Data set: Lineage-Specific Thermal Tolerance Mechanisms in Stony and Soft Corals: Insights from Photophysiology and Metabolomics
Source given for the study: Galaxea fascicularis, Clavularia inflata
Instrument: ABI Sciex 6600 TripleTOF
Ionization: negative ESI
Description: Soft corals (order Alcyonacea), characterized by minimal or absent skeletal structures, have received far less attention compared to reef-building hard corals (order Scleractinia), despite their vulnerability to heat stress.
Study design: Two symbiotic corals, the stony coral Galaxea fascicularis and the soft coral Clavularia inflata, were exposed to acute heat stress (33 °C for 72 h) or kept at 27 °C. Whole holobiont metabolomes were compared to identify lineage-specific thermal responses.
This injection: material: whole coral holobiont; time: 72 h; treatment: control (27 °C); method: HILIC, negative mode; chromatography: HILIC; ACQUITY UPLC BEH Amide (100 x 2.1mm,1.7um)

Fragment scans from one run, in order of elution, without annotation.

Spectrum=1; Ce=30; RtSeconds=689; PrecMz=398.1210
|ProductMz|Abund|
|-----|-----|
|59.0152|17|
|60.9944|19|
|61.9883|100|
|218.0408|21|
|246.0285|22|
|336.3255|39|
|379.8470|7|

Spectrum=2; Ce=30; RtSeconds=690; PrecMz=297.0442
|ProductMz|Abund|
|-----|-----|
|59.0145|31|
|61.9925|23|
|116.9290|11|
|149.0101|97|
|183.0099|13|
|216.8831|15|
|253.2465|16|
|264.9769|57|
|264.9914|65|
|279.0161|17|
|281.0214|100|

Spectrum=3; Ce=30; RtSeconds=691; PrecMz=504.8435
|ProductMz|Abund|
|-----|-----|
|61.9892|6|
|116.9273|58|
|146.9721|100|
|302.9305|25|
|401.8466|93|

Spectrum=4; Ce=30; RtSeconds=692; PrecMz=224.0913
|ProductMz|Abund|
|-----|-----|
|41.9980|18|
|59.0134|30|
|61.9879|100|
|74.9915|24|
|96.9542|14|
|118.0400|69|
|121.9614|39|
|134.0474|25|
|139.0105|25|
|139.9099|25|
|150.0047|43|
|161.8928|36|

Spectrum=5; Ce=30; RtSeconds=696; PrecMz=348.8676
|ProductMz|Abund|
|-----|-----|
|59.0142|3|
|61.9887|40|
|125.9287|10|
|125.9370|4|
|146.9664|18|
|179.0068|4|
|188.9445|2|
|248.9790|99|
|264.9766|28|
|265.1484|100|
|312.8279|3|

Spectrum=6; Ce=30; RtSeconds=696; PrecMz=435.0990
|ProductMz|Abund|
|-----|-----|
|59.0144|3|
|61.9891|7|
|146.9637|31|
|231.9519|4|
|265.1468|100|
|310.8818|2|
|318.8857|4|
|350.1217|8|
|362.9012|4|

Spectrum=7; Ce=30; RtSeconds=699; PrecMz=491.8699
|ProductMz|Abund|
|-----|-----|
|61.9892|100|
|146.9660|61|
|321.8764|11|
|388.8956|60|
|388.9265|9|
|406.8923|18|
|411.8881|28|

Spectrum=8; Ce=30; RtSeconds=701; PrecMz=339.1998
|ProductMz|Abund|
|-----|-----|
|59.0151|8|
|60.9924|1|
|61.9888|15|
|96.9613|2|
|116.9276|3|
|125.0950|1|
|126.0499|4|
|183.0134|4|
|199.8593|1|
|255.2256|10|
|258.8708|4|
|265.1457|1|
|276.8865|7|
|320.9414|1|
|339.2008|100|

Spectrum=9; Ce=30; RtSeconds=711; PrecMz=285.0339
|ProductMz|Abund|
|-----|-----|
|59.0150|86|
|61.9875|59|
|114.9300|100|
|138.9110|32|

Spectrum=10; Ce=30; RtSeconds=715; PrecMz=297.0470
|ProductMz|Abund|
|-----|-----|
|59.0146|25|
|61.9866|12|
|61.9947|3|
|74.9923|3|
|79.9614|5|
|96.9613|12|
|110.9167|12|
|119.0173|3|
|127.0867|13|
|143.9084|7|
|149.0088|32|
|183.0017|8|
|183.0156|31|
|190.9406|28|
|195.9151|4|
|198.0254|16|
|210.9989|21|
|216.8824|9|
|233.1534|27|
|264.9852|100|
|278.9345|34|
|281.0144|44|

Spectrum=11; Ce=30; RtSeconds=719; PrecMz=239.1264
|ProductMz|Abund|
|-----|-----|
|59.0149|3|
|61.9871|3|
|74.9912|7|
|91.0234|8|
|116.9296|12|
|142.9252|7|
|143.1081|8|
|149.0101|5|
|176.8949|8|
|176.9298|2|
|194.9045|5|
|195.1366|3|
|206.9919|5|
|207.0443|4|
|223.0272|100|
|225.2567|3|
